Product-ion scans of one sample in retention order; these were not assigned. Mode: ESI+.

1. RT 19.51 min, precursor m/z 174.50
57.0704 : 109; 58.0652 : 104; 59.0486 : 88; 65.0393 : 162; 73.0648 : 139; 77.0388 : 95; 94.0595 : 105; 102.0915 : 120; 105.0696 : 125; 107.0500 : 169; 117.0608 : 97; 119.0842 : 114; 121.0303 : 234; 123.0761 : 103; 127.0611 : 105; 130.0638 : 122; 131.0770 : 131; 133.0693 : 141; 133.1026 : 91; 135.0464 : 401; 135.0975 : 129; 149.0241 : 952; 149.1288 : 98; 150.0303 : 207; 151.1237 : 102; 156.0816 : 156; 158.1006 : 215; 158.1543 : 1000; 159.1583 : 123; 161.0985 : 86; 162.1130 : 192; 163.0410 : 179; 163.1239 : 170; 170.1014 : 178; 172.1116 : 118; 172.1535 : 90

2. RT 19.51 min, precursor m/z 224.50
57.0690 : 72; 69.0680 : 67; 79.0527 : 61; 81.0691 : 86; 91.0533 : 58; 93.0689 : 59; 95.0838 : 81; 105.0679 : 84; 107.0834 : 67; 121.0258 : 97; 121.0639 : 67; 131.1065 : 68; 135.1138 : 71; 141.0024 : 66; 145.0980 : 112; 147.1119 : 86; 149.0219 : 1000; 150.0236 : 88; 157.1052 : 59; 159.0637 : 181; 161.1303 : 89; 165.0612 : 118; 175.1460 : 64; 177.0551 : 72; 177.1282 : 137; 187.1428 : 59; 189.1358 : 59; 203.1404 : 95; 205.1571 : 448; 207.1713 : 96; 209.1510 : 96; 217.1111 : 127; 219.1761 : 144; 220.1849 : 134; 221.1530 : 67; 222.1154 : 59

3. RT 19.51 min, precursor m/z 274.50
57.0683 : 21; 60.0795 : 28; 121.0260 : 30; 149.0211 : 1000; 150.0250 : 74; 151.0275 : 11; 205.0828 : 50; 256.2978 : 19

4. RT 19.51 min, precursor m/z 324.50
91.0529 : 247; 95.0841 : 162; 107.0478 : 207; 112.8956 : 157; 121.1013 : 231; 147.0794 : 430; 149.0598 : 292; 151.0912 : 214; 175.1097 : 195; 181.0833 : 771; 199.1679 : 167; 227.1991 : 366; 237.1453 : 538; 271.2302 : 259; 277.2157 : 372; 279.2312 : 324; 291.2290 : 167; 295.2266 : 551; 297.2339 : 248; 301.1415 : 798; 302.1473 : 177; 302.2428 : 192; 304.2974 : 653; 305.2703 : 315; 305.3073 : 178; 307.2601 : 350; 309.2431 : 185; 310.2361 : 289; 311.2402 : 161; 312.3262 : 249; 313.2478 : 285; 317.1151 : 1000; 318.1180 : 182; 319.1176 : 304; 319.2276 : 163; 321.1282 : 205

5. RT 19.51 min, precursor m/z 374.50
81.0687 : 113; 106.0846 : 167; 133.0963 : 146; 135.1168 : 184; 147.0751 : 133; 149.0233 : 513; 163.0755 : 210; 195.1294 : 172; 227.1986 : 266; 247.2061 : 138; 259.1580 : 146; 279.2301 : 144; 287.2390 : 129; 301.2535 : 120; 303.2649 : 163; 305.2470 : 217; 313.2520 : 189; 319.2698 : 277; 329.2484 : 247; 330.2527 : 173; 331.2644 : 1000; 332.2681 : 249; 333.2676 : 126; 335.2805 : 153; 343.2628 : 132; 347.2587 : 294; 349.2751 : 715; 350.2791 : 256; 352.3220 : 167; 355.0757 : 163; 355.2505 : 119; 366.2221 : 126; 367.2888 : 273; 368.3160 : 495; 369.3213 : 121; 371.2237 : 113

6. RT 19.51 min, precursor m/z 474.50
147.0643 : 189; 223.1685 : 214; 341.0185 : 536; 341.3058 : 1000; 342.3099 : 228; 383.2080 : 197; 385.3019 : 187; 403.3257 : 404; 411.3234 : 331; 417.3367 : 203; 419.3134 : 184; 421.3336 : 281; 427.3246 : 205; 429.0924 : 256; 429.3333 : 495; 437.3395 : 214; 439.3361 : 169; 445.1118 : 422; 445.3287 : 322; 446.1200 : 170; 447.1169 : 222; 447.3489 : 665; 448.3508 : 177; 449.3568 : 176; 451.3480 : 194; 452.3690 : 475; 453.3715 : 191; 457.2373 : 530; 459.3010 : 190; 461.3244 : 414; 462.3301 : 220; 463.3403 : 618; 464.3180 : 484; 465.3556 : 965; 468.3907 : 174; 470.3435 : 195

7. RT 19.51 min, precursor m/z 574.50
86.0948 : 23; 104.1055 : 190; 105.1082 : 12; 184.0735 : 22; 279.2328 : 12; 301.1389 : 10; 317.1159 : 14; 503.2534 : 509; 504.2560 : 231; 505.2560 : 86; 506.2608 : 18; 524.3729 : 74; 525.3725 : 30; 550.3848 : 18; 550.6285 : 34; 551.3845 : 12; 551.6295 : 23; 556.4418 : 10; 557.4414 : 16; 558.2457 : 12; 559.4642 : 30; 561.3137 : 24; 561.4847 : 21; 562.3257 : 1000; 563.3301 : 597; 564.3268 : 351; 565.3331 : 110; 566.3297 : 28; 567.3329 : 22; 571.3547 : 13; 572.3627 : 17

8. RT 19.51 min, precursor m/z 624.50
104.1077 : 65; 133.0875 : 81; 184.0736 : 107; 221.0848 : 70; 355.0704 : 321; 356.0731 : 76; 415.0391 : 56; 487.2841 : 155; 503.2561 : 199; 524.3763 : 80; 546.3536 : 353; 547.3564 : 153; 548.3632 : 59; 562.3294 : 1000; 563.3358 : 352; 564.3276 : 165; 600.4636 : 58; 604.3230 : 64; 605.4260 : 80; 607.4459 : 76; 608.3859 : 68; 609.4472 : 133; 610.1848 : 420; 611.1861 : 279; 611.3622 : 129; 612.1857 : 221; 612.3580 : 64; 613.1805 : 70; 613.3622 : 56; 615.4415 : 95; 616.1774 : 78; 616.4406 : 79; 617.4413 : 63; 619.4910 : 227; 620.2870 : 224; 622.2869 : 84

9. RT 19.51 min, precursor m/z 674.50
133.0848 : 171; 177.1115 : 104; 184.0727 : 340; 291.2290 : 133; 355.0745 : 115; 429.0934 : 140; 503.2517 : 143; 546.3579 : 183; 547.3541 : 122; 562.3286 : 1000; 563.3325 : 244; 564.3333 : 111; 639.4672 : 157; 651.4161 : 129; 653.4410 : 249; 655.3799 : 387; 656.3828 : 227; 656.4954 : 203; 657.3903 : 100; 657.4921 : 110; 658.5017 : 130; 659.4296 : 103; 661.4366 : 555; 662.4146 : 107; 662.4675 : 164; 663.4210 : 147; 664.4575 : 167; 665.4303 : 158; 666.4466 : 151; 668.4409 : 124; 672.4948 : 108

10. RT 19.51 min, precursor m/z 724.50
89.0576 : 31; 133.0848 : 45; 177.1102 : 35; 184.0738 : 454; 185.0761 : 30; 291.2328 : 48; 503.2487 : 42; 546.3638 : 47; 562.3234 : 271; 563.3282 : 104; 564.3276 : 37; 621.4028 : 25; 682.4597 : 35; 685.5667 : 26; 700.4164 : 66; 700.5312 : 39; 701.4119 : 136; 701.5565 : 34; 702.4196 : 33; 703.5771 : 497; 704.5758 : 257; 705.4845 : 144; 705.5839 : 77; 706.4867 : 93; 706.6055 : 31; 707.4817 : 33; 708.5269 : 28; 709.4583 : 78; 710.2057 : 42; 711.5322 : 27; 712.1744 : 34; 713.4775 : 26; 718.4189 : 47; 719.4256 : 36; 721.4529 : 30; 722.5088 : 1000

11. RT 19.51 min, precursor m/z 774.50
133.0832 : 60; 184.0708 : 190; 291.2297 : 34; 503.2554 : 59; 546.3517 : 66; 547.3564 : 37; 562.3229 : 457; 563.3251 : 130; 564.3271 : 45; 620.2903 : 32; 749.5074 : 94; 750.5182 : 34; 751.4917 : 53; 751.5660 : 54; 752.4973 : 76; 753.4810 : 62; 754.1777 : 34; 754.5344 : 54; 755.4688 : 53; 755.5996 : 33; 756.5432 : 180; 757.4435 : 49; 757.5518 : 53; 758.2281 : 93; 758.5670 : 61; 759.2333 : 40; 764.4323 : 57; 766.5298 : 1000; 767.5385 : 534; 767.7111 : 35; 768.5297 : 151; 769.5402 : 66; 770.1428 : 36; 770.5068 : 34; 771.5061 : 47; 772.1428 : 41

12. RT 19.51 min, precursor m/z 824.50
133.0871 : 49; 177.1118 : 54; 184.0724 : 113; 284.3305 : 81; 503.2549 : 112; 524.3832 : 53; 546.3503 : 253; 547.3587 : 95; 562.3306 : 864; 563.3312 : 243; 564.3243 : 108; 793.5120 : 77; 802.4684 : 97; 802.6108 : 58; 803.4421 : 61; 803.5397 : 78; 804.5421 : 102; 805.5166 : 90; 806.5705 : 200; 807.5601 : 129; 807.6970 : 120; 808.7060 : 63; 809.3940 : 58; 809.4678 : 53; 810.5636 : 1000; 811.5652 : 603; 812.5513 : 220; 814.5560 : 83; 815.5159 : 71; 817.5410 : 71; 818.4994 : 145; 818.5969 : 49; 819.4996 : 59; 820.5287 : 103; 820.6132 : 81

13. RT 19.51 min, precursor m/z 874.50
133.0858 : 47; 503.2536 : 81; 546.3568 : 401; 547.3533 : 149; 562.3284 : 1000; 563.3256 : 432; 564.3250 : 136; 565.3386 : 66; 602.4775 : 50; 636.2692 : 49; 837.5509 : 78; 851.3869 : 65; 853.5709 : 68; 854.5793 : 667; 855.5831 : 326; 856.5723 : 166; 858.0364 : 90; 858.5161 : 76; 860.9836 : 68; 861.4648 : 52; 862.5904 : 52; 863.4200 : 49; 865.5613 : 47; 866.4895 : 54; 867.4806 : 52; 869.5433 : 63; 870.0961 : 46; 870.5825 : 84; 871.4418 : 49; 871.5514 : 74

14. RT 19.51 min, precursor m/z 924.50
104.1065 : 22; 284.3316 : 29; 487.2790 : 41; 503.2527 : 87; 504.2700 : 21; 524.3682 : 47; 546.3536 : 852; 547.3604 : 259; 548.3600 : 47; 549.3814 : 22; 562.3284 : 1000; 563.3325 : 370; 564.3237 : 134; 565.3358 : 29; 627.5412 : 24; 828.2730 : 22; 901.0663 : 35; 901.5665 : 38; 902.0368 : 28; 904.0215 : 27; 907.5817 : 37; 909.5677 : 30; 910.5894 : 26; 913.5951 : 26; 915.6088 : 31; 917.0381 : 26; 917.5723 : 26; 919.5613 : 78; 920.0114 : 36; 920.5479 : 59; 920.6484 : 50; 921.5297 : 35; 922.0065 : 43; 922.6069 : 55; 924.4944 : 28

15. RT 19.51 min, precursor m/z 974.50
284.3316 : 21; 503.2623 : 44; 524.3719 : 49; 546.3557 : 542; 547.3542 : 197; 548.3619 : 53; 562.3275 : 1000; 563.3298 : 281; 564.3277 : 144; 565.3368 : 25; 941.0306 : 21; 950.4738 : 23; 950.5896 : 26; 952.5762 : 19; 953.5639 : 21; 956.4489 : 21; 957.5975 : 35; 958.6169 : 27; 958.8194 : 19; 960.5671 : 19; 962.1793 : 22; 962.4874 : 19; 963.4637 : 28; 963.6083 : 51; 964.6172 : 39; 965.5568 : 40; 966.5656 : 46; 968.1080 : 21; 970.5464 : 25; 970.6441 : 20; 972.0446 : 19; 972.6114 : 58

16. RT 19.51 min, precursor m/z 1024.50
487.2764 : 17; 503.2494 : 40; 524.3676 : 272; 525.3727 : 85; 526.3829 : 21; 546.3536 : 608; 547.3563 : 192; 548.3553 : 54; 562.3262 : 1000; 563.3314 : 361; 564.3279 : 140; 565.3278 : 30; 636.2501 : 18; 1000.6677 : 41; 1001.6149 : 17; 1002.6620 : 34; 1003.6746 : 19; 1005.6915 : 46; 1006.7023 : 30; 1007.7450 : 26; 1008.6635 : 34; 1009.6787 : 31; 1010.7061 : 76; 1011.6952 : 26; 1012.7250 : 35; 1013.1205 : 17; 1013.5505 : 18; 1013.6981 : 19; 1014.7026 : 21; 1016.5410 : 38; 1018.6046 : 19; 1018.6613 : 17; 1020.5928 : 33; 1020.7014 : 24; 1022.6405 : 34; 1022.7154 : 26

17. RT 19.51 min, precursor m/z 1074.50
503.2488 : 23; 524.3701 : 51; 546.3552 : 420; 547.3609 : 119; 548.3628 : 36; 562.3291 : 1000; 563.3317 : 374; 564.3248 : 149; 565.3368 : 50; 1050.7435 : 94; 1051.7297 : 42; 1052.6870 : 73; 1053.7059 : 66; 1053.9304 : 29; 1054.7450 : 55; 1054.9503 : 37; 1055.7354 : 52; 1056.5902 : 23; 1057.6366 : 46; 1059.6733 : 39; 1060.4738 : 36; 1060.6313 : 44; 1060.7197 : 25; 1061.6113 : 57; 1062.9711 : 22; 1063.4609 : 25; 1064.6388 : 42; 1066.6482 : 40; 1067.6539 : 22; 1067.9189 : 37; 1068.6227 : 30; 1069.7244 : 456; 1070.7181 : 348; 1071.7255 : 157; 1072.2059 : 22; 1072.7314 : 37

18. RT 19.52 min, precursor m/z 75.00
50.0148 : 61; 51.0240 : 23; 53.0026 : 166; 53.0397 : 54; 54.0025 : 24; 55.0065 : 18; 55.0536 : 18; 57.0527 : 29; 58.0288 : 12; 58.0639 : 32; 59.0498 : 1000; 59.5106 : 20; 60.0516 : 121; 60.0817 : 44; 60.8342 : 19; 61.0344 : 122; 65.0364 : 26; 68.0460 : 20; 69.0453 : 130; 70.0660 : 69; 72.0440 : 14; 72.0797 : 45; 73.0665 : 14

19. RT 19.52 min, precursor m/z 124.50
55.0552 : 105; 57.0692 : 108; 58.0654 : 664; 59.0493 : 491; 59.0726 : 264; 61.0301 : 73; 61.0641 : 77; 65.0386 : 724; 69.0683 : 63; 70.0662 : 86; 72.0806 : 261; 73.0643 : 178; 77.0393 : 142; 78.0362 : 67; 79.0542 : 168; 80.0266 : 132; 80.0506 : 72; 82.0696 : 114; 91.0553 : 150; 92.0534 : 77; 93.0339 : 199; 93.0559 : 149; 103.0567 : 59; 107.0556 : 79; 107.0785 : 97; 108.0811 : 145; 109.0097 : 103; 110.0722 : 65; 116.0632 : 97; 118.0870 : 1000; 119.0604 : 120; 119.0894 : 133; 120.0818 : 154; 121.0299 : 864; 122.0318 : 74; 122.0946 : 273

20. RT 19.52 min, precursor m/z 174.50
55.0527 : 83; 59.0481 : 74; 65.0366 : 112; 67.0527 : 88; 73.0651 : 211; 77.0377 : 108; 79.0526 : 99; 81.0702 : 80; 91.0521 : 103; 102.0904 : 140; 106.0677 : 79; 112.8937 : 74; 121.0269 : 127; 125.0932 : 120; 129.0670 : 101; 132.0781 : 106; 133.0609 : 107; 135.0426 : 260; 142.0799 : 118; 146.0863 : 122; 149.0210 : 904; 150.0247 : 142; 151.1129 : 85; 155.0913 : 114; 156.0764 : 154; 158.0921 : 128; 158.1526 : 1000; 159.1545 : 166; 162.1213 : 98; 163.0341 : 138; 163.1217 : 88; 164.1402 : 79; 168.0765 : 79; 170.0936 : 136; 171.0955 : 116; 171.1457 : 135

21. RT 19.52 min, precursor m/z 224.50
67.0545 : 53; 69.0690 : 58; 73.0639 : 74; 91.0535 : 65; 93.0700 : 73; 95.0829 : 56; 107.0840 : 63; 115.0531 : 62; 117.0666 : 62; 119.0819 : 63; 121.0262 : 96; 121.0606 : 58; 121.1007 : 56; 129.0695 : 58; 131.0854 : 53; 133.0990 : 61; 135.1176 : 79; 144.0930 : 61; 145.0989 : 99; 149.0216 : 1000; 150.0245 : 86; 159.0651 : 139; 163.1465 : 61; 165.0600 : 83; 177.0555 : 70; 177.1284 : 88; 193.1444 : 54; 203.1422 : 68; 204.1383 : 111; 205.1568 : 486; 207.1631 : 88; 217.1078 : 105; 219.1712 : 115; 220.1814 : 186; 221.1522 : 86; 222.1120 : 79

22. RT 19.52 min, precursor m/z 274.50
57.0688 : 23; 60.0794 : 28; 121.0286 : 33; 149.0228 : 1000; 150.0263 : 102; 205.0857 : 56; 256.2997 : 20

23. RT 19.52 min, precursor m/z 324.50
91.0562 : 132; 107.0505 : 321; 117.0740 : 135; 121.1034 : 111; 129.0725 : 114; 133.0976 : 167; 135.1175 : 140; 147.0813 : 297; 149.0267 : 111; 149.0608 : 562; 151.0989 : 160; 181.0871 : 1000; 199.1706 : 111; 227.2062 : 155; 237.1506 : 501; 265.2528 : 112; 277.2163 : 261; 279.1622 : 127; 279.2348 : 196; 283.2349 : 202; 295.2285 : 350; 297.2385 : 118; 301.1457 : 609; 302.1397 : 158; 303.2713 : 132; 304.3027 : 509; 305.2177 : 128; 305.2709 : 343; 307.2629 : 116; 309.2396 : 267; 310.2395 : 440; 311.2321 : 177; 312.3362 : 125; 313.2533 : 255; 317.1164 : 738; 318.1210 : 175

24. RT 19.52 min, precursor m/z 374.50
106.0861 : 128; 133.1008 : 135; 135.1175 : 189; 149.0240 : 471; 163.0766 : 155; 185.0798 : 134; 195.1329 : 125; 227.1983 : 245; 233.1902 : 146; 267.0015 : 123; 301.2526 : 158; 303.2704 : 139; 305.2497 : 212; 313.2570 : 161; 317.2397 : 134; 319.2633 : 323; 320.2760 : 129; 329.2489 : 391; 331.2603 : 1000; 332.2612 : 257; 333.2764 : 188; 335.2948 : 154; 343.2621 : 166; 347.2566 : 381; 349.2758 : 778; 350.2768 : 190; 352.3190 : 125; 355.0718 : 145; 355.2667 : 231; 361.2639 : 207; 363.2998 : 121; 365.2152 : 141; 365.2708 : 130; 367.2869 : 158; 368.3083 : 407; 369.3251 : 150

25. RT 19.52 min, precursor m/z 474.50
133.0915 : 209; 221.1568 : 278; 277.2129 : 217; 279.2320 : 213; 291.2309 : 220; 341.0190 : 578; 341.3074 : 946; 375.3285 : 240; 387.3293 : 214; 401.3182 : 320; 403.3224 : 375; 411.3267 : 510; 421.3356 : 342; 427.3231 : 232; 429.0946 : 355; 429.3373 : 637; 435.3414 : 223; 437.3345 : 504; 439.3448 : 249; 445.1223 : 519; 445.3321 : 463; 447.3482 : 1000; 448.3565 : 289; 451.3526 : 235; 452.3738 : 613; 453.3622 : 311; 455.3496 : 271; 457.2394 : 748; 458.2418 : 282; 459.3063 : 313; 461.3272 : 604; 462.3244 : 248; 463.3394 : 756; 464.3242 : 610; 465.3491 : 916; 466.3589 : 264

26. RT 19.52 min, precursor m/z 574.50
86.0972 : 26; 104.1077 : 189; 105.1115 : 16; 184.0731 : 25; 279.2361 : 16; 503.2566 : 573; 504.2601 : 272; 505.2582 : 97; 506.2617 : 21; 524.3727 : 66; 525.3772 : 20; 550.6297 : 36; 551.3984 : 16; 551.6306 : 12; 555.3666 : 12; 556.4252 : 13; 557.4568 : 12; 559.2797 : 13; 559.4701 : 41; 560.4016 : 16; 560.5331 : 18; 561.3076 : 26; 561.4926 : 23; 562.3284 : 1000; 563.3344 : 977; 564.3319 : 381; 565.3345 : 118; 566.3354 : 23; 567.3288 : 30; 569.3093 : 11; 571.3452 : 19

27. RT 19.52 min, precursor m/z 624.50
104.1058 : 78; 133.0831 : 83; 184.0728 : 121; 221.0833 : 107; 281.0490 : 97; 355.0655 : 360; 356.0710 : 132; 357.0649 : 77; 487.2770 : 134; 503.2538 : 208; 524.3759 : 73; 546.3499 : 384; 547.3589 : 120; 562.3271 : 1000; 563.3300 : 358; 564.3295 : 138; 606.4556 : 78; 607.3582 : 75; 610.1805 : 425; 611.1780 : 327; 611.3530 : 179; 612.1799 : 197; 612.3545 : 99; 613.1888 : 118; 613.3323 : 104; 615.3662 : 89; 615.4219 : 87; 616.1699 : 99; 616.4519 : 68; 617.4316 : 211; 618.4037 : 98; 619.4763 : 105; 620.2743 : 215; 620.4854 : 67; 621.2867 : 91; 622.2842 : 83

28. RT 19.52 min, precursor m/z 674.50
133.0856 : 232; 177.1157 : 110; 184.0729 : 388; 291.2302 : 143; 429.0906 : 242; 430.0885 : 107; 503.2544 : 220; 535.3121 : 108; 546.3588 : 291; 562.3267 : 1000; 563.3218 : 221; 564.3456 : 118; 617.1804 : 116; 651.4720 : 134; 653.4453 : 131; 654.4567 : 183; 655.3811 : 946; 656.3885 : 303; 656.5068 : 331; 657.3704 : 184; 657.4985 : 132; 659.3870 : 175; 660.4227 : 128; 661.4503 : 663; 662.4515 : 268; 663.4372 : 216; 664.4596 : 352; 665.4120 : 120; 665.4593 : 132; 666.4451 : 177; 667.4653 : 112; 669.4787 : 120; 670.3348 : 120; 670.4656 : 112

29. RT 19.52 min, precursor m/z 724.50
133.0863 : 47; 177.1142 : 30; 184.0735 : 388; 185.0788 : 25; 291.2325 : 31; 503.2558 : 38; 562.3289 : 296; 563.3403 : 84; 564.3159 : 39; 683.4613 : 28; 700.4203 : 74; 700.5190 : 34; 701.4092 : 115; 701.5733 : 40; 702.4247 : 45; 702.5494 : 38; 703.5758 : 474; 704.4743 : 31; 704.5789 : 223; 705.4754 : 144; 705.5823 : 70; 706.4755 : 58; 706.5296 : 29; 707.4683 : 40; 708.4857 : 30; 709.4584 : 33; 711.5377 : 27; 712.4324 : 28; 715.3853 : 42; 717.4869 : 26; 718.5562 : 38; 719.4170 : 25; 719.5262 : 31; 722.3871 : 29; 722.5056 : 1000; 724.5034 : 190

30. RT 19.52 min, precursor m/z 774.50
133.0866 : 56; 177.1139 : 43; 184.0753 : 192; 503.2597 : 56; 546.3508 : 86; 547.3627 : 41; 562.3306 : 463; 563.3340 : 146; 564.3360 : 58; 636.2751 : 36; 749.5073 : 133; 750.5071 : 62; 752.5295 : 56; 753.5074 : 65; 754.1885 : 43; 756.5608 : 117; 757.5729 : 84; 758.2401 : 86; 758.5726 : 42; 759.2222 : 80; 759.4553 : 34; 759.5865 : 37; 760.2173 : 72; 760.4502 : 39; 760.5727 : 48; 761.2220 : 31; 762.2237 : 53; 764.5341 : 40; 765.5103 : 53; 766.5390 : 1000; 767.5418 : 528; 768.5417 : 153; 769.4791 : 50; 769.5619 : 47; 770.5419 : 48; 771.4877 : 66

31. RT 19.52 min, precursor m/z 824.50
184.0724 : 95; 284.3293 : 78; 309.2759 : 70; 457.2420 : 62; 463.2652 : 52; 503.2637 : 124; 524.3743 : 120; 546.3528 : 552; 547.3659 : 146; 551.4701 : 52; 562.3306 : 1000; 563.3329 : 300; 564.3286 : 145; 793.5316 : 85; 802.4615 : 54; 802.5734 : 66; 803.5380 : 85; 805.5822 : 57; 806.5715 : 120; 807.5715 : 57; 807.7049 : 66; 808.5434 : 125; 808.7031 : 83; 810.5599 : 945; 811.5587 : 402; 812.5668 : 240; 813.5456 : 86; 814.5641 : 69; 814.7872 : 68; 816.5670 : 80; 817.4890 : 80; 818.5100 : 115; 819.5295 : 80; 820.4457 : 63; 820.5540 : 57; 820.6224 : 74

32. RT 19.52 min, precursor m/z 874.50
487.2687 : 53; 503.2542 : 89; 503.3084 : 52; 504.2604 : 70; 524.3748 : 74; 546.3492 : 349; 547.3599 : 128; 562.3337 : 1000; 563.3289 : 363; 564.3395 : 125; 575.4913 : 48; 577.5215 : 63; 799.5530 : 45; 852.7859 : 142; 853.5002 : 108; 854.5930 : 478; 855.6041 : 240; 856.5847 : 89; 857.5381 : 53; 858.5573 : 77; 859.4222 : 47; 859.5519 : 122; 860.4078 : 47; 860.5543 : 45; 861.5828 : 62; 862.0421 : 53; 862.6171 : 45; 864.9206 : 47; 865.3568 : 53; 865.5354 : 47; 868.3255 : 53; 868.5461 : 47; 869.5749 : 77; 870.0643 : 107; 870.5615 : 96; 872.5767 : 66

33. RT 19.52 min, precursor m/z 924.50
104.1060 : 19; 284.3297 : 17; 487.2755 : 30; 503.2545 : 56; 524.3679 : 97; 525.3676 : 27; 546.3528 : 780; 547.3541 : 237; 548.3555 : 46; 562.3265 : 1000; 563.3321 : 308; 564.3280 : 147; 565.3378 : 32; 628.5374 : 33; 696.4246 : 16; 902.0441 : 32; 902.5481 : 16; 904.0343 : 21; 904.5995 : 21; 907.2493 : 19; 907.5770 : 29; 909.4734 : 21; 910.5775 : 24; 911.5296 : 20; 912.6196 : 38; 913.5846 : 22; 914.6144 : 21; 916.0455 : 21; 918.0084 : 31; 919.0079 : 19; 919.5461 : 36; 920.5328 : 27; 920.6467 : 42; 921.6566 : 24; 922.0109 : 17; 922.6291 : 22

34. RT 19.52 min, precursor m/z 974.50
487.2738 : 28; 503.2546 : 63; 524.3770 : 55; 546.3524 : 664; 547.3547 : 238; 548.3560 : 35; 562.3243 : 1000; 563.3274 : 356; 564.3231 : 157; 565.3303 : 33; 950.5878 : 33; 951.6035 : 30; 952.5132 : 33; 952.6285 : 33; 955.5177 : 67; 955.8628 : 32; 957.6096 : 43; 958.1578 : 43; 958.5739 : 49; 961.6555 : 47; 962.5236 : 40; 963.5603 : 68; 964.5930 : 107; 965.5416 : 55; 966.5771 : 49; 967.5299 : 29; 968.5391 : 33; 969.1060 : 24; 969.6608 : 27; 970.5854 : 27; 972.6514 : 55

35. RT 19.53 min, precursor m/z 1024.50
503.2490 : 45; 504.2539 : 19; 524.3717 : 250; 525.3752 : 76; 526.3774 : 27; 546.3555 : 599; 547.3641 : 249; 548.3600 : 34; 562.3303 : 1000; 563.3364 : 309; 564.3312 : 173; 565.3348 : 40; 1000.6855 : 39; 1001.6616 : 45; 1002.6573 : 25; 1004.7185 : 37; 1005.7040 : 29; 1006.6968 : 21; 1007.7230 : 19; 1008.5681 : 19; 1008.6957 : 36; 1009.5974 : 22; 1010.7111 : 41; 1011.7122 : 63; 1012.1309 : 17; 1012.7195 : 45; 1014.7150 : 19; 1016.6552 : 29; 1019.6994 : 33; 1020.6565 : 19; 1021.6762 : 22; 1022.6609 : 21

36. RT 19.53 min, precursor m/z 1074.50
503.2483 : 45; 524.3705 : 60; 526.3854 : 32; 546.3525 : 344; 547.3552 : 106; 562.3300 : 1000; 563.3275 : 399; 564.3285 : 138; 565.3248 : 25; 1050.7449 : 109; 1051.7288 : 45; 1052.6427 : 30; 1052.7056 : 51; 1053.7024 : 32; 1053.9094 : 23; 1054.3303 : 23; 1054.7258 : 43; 1054.9813 : 26; 1056.6742 : 33; 1060.6036 : 31; 1060.7540 : 24; 1062.6287 : 29; 1063.5076 : 25; 1064.6055 : 30; 1064.6699 : 23; 1065.6178 : 27; 1066.6748 : 66; 1067.6570 : 43; 1067.8694 : 24; 1068.7096 : 48; 1068.9326 : 22; 1069.7234 : 503; 1070.7255 : 303; 1071.7206 : 126; 1072.7200 : 56

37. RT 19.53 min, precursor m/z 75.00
51.0242 : 37; 52.0316 : 40; 53.0013 : 73; 53.0364 : 52; 55.0525 : 18; 56.0518 : 21; 57.0678 : 18; 59.0483 : 1000; 60.0403 : 13; 60.0784 : 77; 61.0345 : 118; 65.0378 : 45; 67.0443 : 58; 68.0529 : 20; 69.0437 : 123; 70.0384 : 20; 70.0639 : 70; 72.0828 : 68; 73.0647 : 37

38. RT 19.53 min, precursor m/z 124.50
55.0535 : 78; 57.0712 : 53; 58.0313 : 48; 58.0650 : 408; 59.0488 : 395; 59.0734 : 186; 60.0479 : 67; 65.0380 : 448; 66.0422 : 45; 69.0346 : 52; 69.0667 : 49; 70.0670 : 46; 71.0697 : 52; 72.0834 : 116; 73.0650 : 292; 77.0362 : 55; 78.0329 : 97; 79.0507 : 73; 81.0699 : 74; 82.0636 : 49; 91.0573 : 90; 93.0327 : 79; 93.0657 : 79; 106.0671 : 92; 108.0781 : 154; 109.0093 : 106; 109.0705 : 61; 111.0924 : 49; 114.0910 : 133; 115.0605 : 146; 118.0864 : 1000; 119.0910 : 52; 121.0293 : 309; 121.0913 : 52; 122.0678 : 56; 122.0958 : 95

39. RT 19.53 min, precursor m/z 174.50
55.0550 : 89; 57.0698 : 98; 58.0666 : 78; 59.0505 : 86; 65.0393 : 193; 67.0540 : 81; 73.0658 : 138; 77.0390 : 95; 81.0700 : 89; 89.0622 : 105; 91.0539 : 168; 95.0865 : 82; 102.0920 : 173; 105.0716 : 102; 107.0506 : 159; 107.0748 : 93; 112.8963 : 93; 117.0671 : 98; 121.0288 : 228; 123.0789 : 100; 125.0954 : 94; 134.1000 : 94; 135.0427 : 207; 135.1018 : 228; 142.0643 : 86; 149.0229 : 748; 150.0261 : 141; 155.1018 : 94; 156.0855 : 113; 157.0919 : 197; 158.0991 : 226; 158.1530 : 1000; 159.1548 : 116; 161.1118 : 122; 162.1141 : 96; 163.0385 : 123

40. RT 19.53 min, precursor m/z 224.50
55.0550 : 61; 95.0867 : 80; 121.0258 : 102; 129.0728 : 53; 131.0861 : 75; 135.0799 : 81; 141.0014 : 90; 145.1016 : 94; 147.1194 : 84; 149.0218 : 1000; 150.0270 : 104; 155.0741 : 87; 159.0634 : 120; 161.1358 : 59; 162.0997 : 53; 173.0780 : 83; 177.0527 : 82; 177.1253 : 67; 178.0711 : 56; 181.0882 : 74; 186.0879 : 60; 200.1303 : 71; 203.1405 : 60; 205.1598 : 510; 206.1630 : 207; 207.1716 : 158; 209.1559 : 86; 210.1023 : 55; 214.0888 : 59; 217.1068 : 177; 217.1685 : 53; 219.1768 : 147; 220.1809 : 223; 221.1500 : 62; 221.1874 : 60; 222.1104 : 63

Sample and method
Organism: Homo sapiens
Mass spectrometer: TripleTOF 5600+
Sample: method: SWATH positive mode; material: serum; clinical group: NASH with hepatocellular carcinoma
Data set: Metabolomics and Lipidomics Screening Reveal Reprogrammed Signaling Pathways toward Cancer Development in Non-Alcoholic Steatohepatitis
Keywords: NASH, HCC, Cancer, Metabolomics
